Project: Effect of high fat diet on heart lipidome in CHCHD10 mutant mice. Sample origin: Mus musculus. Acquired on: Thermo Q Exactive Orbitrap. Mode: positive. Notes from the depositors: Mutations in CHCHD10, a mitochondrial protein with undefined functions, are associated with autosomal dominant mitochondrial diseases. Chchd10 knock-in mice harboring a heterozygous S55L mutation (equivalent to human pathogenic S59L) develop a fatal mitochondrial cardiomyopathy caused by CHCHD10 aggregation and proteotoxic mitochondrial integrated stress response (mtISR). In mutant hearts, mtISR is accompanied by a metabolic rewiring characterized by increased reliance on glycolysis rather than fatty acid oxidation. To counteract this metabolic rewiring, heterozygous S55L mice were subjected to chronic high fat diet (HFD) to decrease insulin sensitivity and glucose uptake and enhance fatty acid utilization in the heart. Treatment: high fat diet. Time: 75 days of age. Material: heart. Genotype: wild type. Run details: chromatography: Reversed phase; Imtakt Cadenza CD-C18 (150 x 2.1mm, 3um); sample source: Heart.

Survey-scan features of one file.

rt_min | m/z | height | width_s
7.48 | 850.5212 | 2.8e5 | 6
7.48 | 299.2575 | 2.7e5 | 12
7.50 | 614.3400 | 1.8e6 | 9
7.50 | 631.3296 | 1.8e6 | 12
7.50 | 506.3595 | 1.1e6 | 8
7.50 | 608.3233 | 8.6e5 | 9
7.50 | 482.3241 | 7.6e5 | 8
7.50 | 679.4755 | 7.1e5 | 8
7.50 | 666.3099 | 7.0e5 | 13
7.50 | 507.3612 | 6.3e5 | 6
7.50 | 687.2791 | 5.3e5 | 8
7.50 | 648.4227 | 4.1e5 | 9
7.50 | 625.3129 | 3.9e5 | 11
7.50 | 780.5561 | 3.6e5 | 18
7.50 | 682.3271 | 3.4e5 | 8
7.50 | 427.3892 | 3.2e5 | 9
7.50 | 561.8160 | 3.2e5 | 8
7.50 | 854.5520 | 2.9e5 | 17
7.50 | 551.3297 | 2.9e5 | 6
7.50 | 644.3266 | 2.8e5 | 9
7.50 | 624.2940 | 2.5e5 | 7
7.52 | 828.6025 | 3.2e6 | 9
7.52 | 758.5614 | 6.4e5 | 9
7.52 | 582.4220 | 3.9e5 | 8
7.52 | 623.2875 | 3.4e5 | 9
7.52 | 609.3948 | 3.0e5 | 19
7.52 | 341.3043 | 2.8e5 | 9
7.52 | 377.3255 | 2.6e5 | 9
7.52 | 630.3064 | 2.6e5 | 11
7.54 | 374.3622 | 1.1e6 | 11
7.54 | 626.2956 | 2.8e5 | 9
7.54 | 572.3677 | 2.6e5 | 6
7.54 | 691.2747 | 2.5e5 | 12
7.56 | 550.3859 | 2.3e6 | 9
7.56 | 584.4730 | 5.0e5 | 9
7.56 | 645.3311 | 2.8e5 | 8
7.58 | 678.4705 | 2.8e5 | 8
7.60 | 671.3454 | 3.6e5 | 8
7.60 | 506.4203 | 2.9e5 | 16
7.62 | 649.3640 | 1.1e6 | 11
7.62 | 809.5777 | 3.0e5 | 23
7.64 | 784.5773 | 5.8e6 | 9
7.64 | 714.5357 | 8.4e5 | 9
7.68 | 300.2895 | 5.1e5 | 10
7.70 | 442.3888 | 7.0e5 | 11
7.70 | 694.4648 | 5.0e5 | 10
7.70 | 563.3491 | 2.7e5 | 9
7.74 | 540.4467 | 3.8e5 | 12
7.76 | 314.3414 | 2.0e6 | 13
7.76 | 468.4046 | 4.1e5 | 10
7.78 | 670.5101 | 9.6e5 | 8
7.78 | 650.4388 | 3.6e5 | 12
7.78 | 611.2656 | 3.6e5 | 12
7.80 | 504.3058 | 5.7e6 | 10
7.80 | 526.2878 | 1.9e6 | 11
7.80 | 963.6403 | 9.1e5 | 7
7.80 | 464.3134 | 7.7e5 | 8
7.80 | 520.2806 | 6.7e5 | 8
7.80 | 985.6223 | 6.5e5 | 7
7.80 | 354.3363 | 5.5e5 | 13
7.80 | 1007.6043 | 4.6e5 | 8
7.80 | 336.3258 | 3.7e5 | 12
7.80 | 566.2763 | 2.6e5 | 8
7.82 | 341.3047 | 5.4e5 | 10
7.82 | 542.2618 | 3.1e5 | 11
7.82 | 376.3183 | 3.0e5 | 13
7.82 | 838.5980 | 2.4e5 | 18
7.84 | 998.6982 | 3.6e5 | 10
7.90 | 326.3052 | 6.7e5 | 11
7.90 | 496.4207 | 3.9e5 | 13
7.92 | 626.4837 | 1.1e6 | 9
7.94 | 373.2113 | 2.5e5 | 9
7.94 | 772.5783 | 2.4e5 | 10
7.96 | 538.3871 | 2.4e5 | 12
7.98 | 954.6724 | 5.8e5 | 9
8.07 | 625.3648 | 2.3e6 | 11
8.07 | 508.3764 | 7.2e5 | 9
8.07 | 647.3469 | 6.7e5 | 12
8.07 | 669.3284 | 2.5e5 | 12
8.09 | 651.3804 | 3.4e6 | 11
8.09 | 673.3621 | 1.0e6 | 11
8.09 | 582.4577 | 7.6e5 | 9
8.09 | 728.5523 | 3.6e5 | 9
8.09 | 695.3441 | 3.5e5 | 11
8.11 | 452.3946 | 2.7e5 | 14
8.15 | 910.6462 | 7.8e5 | 10
8.21 | 629.4024 | 3.0e5 | 9
8.21 | 613.4282 | 2.5e5 | 9
8.23 | 684.5254 | 5.2e5 | 9
8.23 | 808.5786 | 2.4e5 | 10
8.25 | 678.4701 | 8.4e5 | 15
8.27 | 538.3868 | 1.6e6 | 10
8.27 | 538.4309 | 6.0e5 | 9
8.29 | 866.6197 | 9.6e5 | 9
8.29 | 282.2789 | 8.6e5 | 10
8.31 | 510.3918 | 9.5e5 | 11
8.33 | 408.3081 | 6.8e5 | 10
8.33 | 424.2820 | 3.7e5 | 9
8.33 | 444.3311 | 2.7e5 | 11
8.36 | 431.3840 | 7.6e5 | 9
